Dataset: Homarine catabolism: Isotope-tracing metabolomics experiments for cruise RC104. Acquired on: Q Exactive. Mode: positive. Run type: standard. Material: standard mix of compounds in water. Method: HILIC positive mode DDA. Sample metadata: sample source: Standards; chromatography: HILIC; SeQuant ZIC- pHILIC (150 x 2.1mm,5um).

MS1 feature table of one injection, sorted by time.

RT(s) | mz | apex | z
1385 | 225.0373 | 2.3e4 | -
1385 | 544.9376 | 1.8e4 | -
1385 | 414.9447 | 1.1e4 | -
1385 | 104.1073 | 1.0e4 | -
1385 | 123.0182 | 8.1e3 | -
1385 | 241.1545 | 8.0e3 | -
1386 | 123.0661 | 2.3e4 | -
1386 | 648.8847 | 1.5e4 | -
1386 | 333.0081 | 9.7e3 | -
1388 | 663.8609 | 1.9e4 | 1
1388 | 88.0892 | 1.4e4 | -
1388 | 558.9175 | 1.4e4 | -
1388 | 498.9146 | 1.4e4 | -
1388 | 228.0187 | 1.3e4 | -
1388 | 219.9892 | 1.1e4 | -
1388 | 98.9888 | 1.0e4 | -
1389 | 122.6885 | 3.0e4 | -
1389 | 184.0316 | 2.4e4 | -
1389 | 164.6114 | 1.6e4 | -
1389 | 198.0548 | 1.3e4 | -
1389 | 240.9855 | 9.6e3 | -
1389 | 468.9050 | 9.5e3 | -
1390 | 117.1023 | 1.3e4 | -
1390 | 413.9961 | 1.2e4 | -
1390 | 138.1025 | 1.1e4 | -
1390 | 164.0280 | 1.1e4 | -
1390 | 304.9775 | 8.9e3 | -
1391 | 123.0148 | 2.4e4 | -
1391 | 103.5522 | 2.2e4 | -
1391 | 649.8814 | 1.7e4 | -
1391 | 71.0691 | 1.5e4 | -
1391 | 359.1382 | 1.5e4 | -
1391 | 90.0554 | 1.2e4 | -
1391 | 262.0492 | 1.1e4 | -
1393 | 308.9902 | 2.0e4 | -
1393 | 286.9853 | 1.5e4 | -
1393 | 123.0567 | 1.3e4 | -
1393 | 223.0207 | 1.2e4 | -
1393 | 127.0421 | 9.1e3 | -
1394 | 647.8834 | 1.9e4 | -
1394 | 319.1145 | 1.8e4 | -
1394 | 497.9181 | 1.7e4 | -
1394 | 354.9775 | 1.5e4 | -
1394 | 102.0134 | 1.2e4 | -
1394 | 394.0065 | 1.1e4 | -
1394 | 102.0553 | 1.1e4 | -
1395 | 315.0036 | 2.1e4 | -
1395 | 184.0372 | 1.7e4 | -
1395 | 268.0263 | 1.5e4 | -
1395 | 117.0661 | 1.1e4 | -
1395 | 226.0530 | 1.0e4 | -
1395 | 229.0157 | 1.0e4 | -
1395 | 123.0197 | 1.0e4 | -
1395 | 136.9708 | 9.9e3 | -
1397 | 304.2479 | 2.8e4 | -
1397 | 169.0469 | 2.1e4 | -
1397 | 123.1123 | 1.9e4 | -
1397 | 245.0103 | 1.6e4 | -
1397 | 271.9734 | 1.5e4 | -
1397 | 331.9615 | 1.4e4 | -
1397 | 164.1055 | 1.0e4 | -
1398 | 256.9755 | 1.6e4 | -
1398 | 290.0009 | 1.4e4 | -
1398 | 642.8871 | 1.2e4 | -
1398 | 370.9905 | 1.1e4 | -
1398 | 203.0065 | 1.0e4 | -
1399 | 167.0614 | 2.1e4 | -
1399 | 201.0300 | 2.1e4 | -
1399 | 201.0012 | 2.0e4 | -
1399 | 106.0379 | 1.9e4 | -
1401 | 115.5574 | 2.4e4 | -
1401 | 159.0301 | 2.3e4 | -
1401 | 155.0664 | 1.6e4 | -
1401 | 194.0774 | 1.4e4 | -
1401 | 122.9131 | 1.2e4 | -
1401 | 227.0622 | 1.0e4 | -
1401 | 202.0214 | 9.4e3 | -
1402 | 142.0644 | 1.6e4 | -
1402 | 143.1542 | 1.1e4 | -
1402 | 523.8954 | 1.1e4 | -
1402 | 123.0611 | 1.0e4 | -
1402 | 199.9716 | 9.0e3 | -
1403 | 168.0502 | 2.8e4 | -
1403 | 329.9790 | 1.7e4 | -
1403 | 543.9412 | 1.7e4 | -
1403 | 392.2871 | 1.7e4 | -
1403 | 209.0701 | 1.6e4 | -
1403 | 353.9809 | 1.6e4 | -
1403 | 336.1223 | 1.4e4 | -
1403 | 112.0759 | 1.4e4 | -
1403 | 518.8926 | 1.0e4 | -
1405 | 123.0998 | 1.1e4 | -
1406 | 186.0542 | 1.8e4 | -
1406 | 115.0602 | 1.8e4 | -
1406 | 164.6114 | 1.5e4 | -
1406 | 311.9660 | 1.5e4 | -
1406 | 73.0780 | 1.1e4 | -
1406 | 138.9689 | 1.1e4 | -
1407 | 159.0303 | 2.6e4 | -
1407 | 103.5522 | 1.9e4 | -
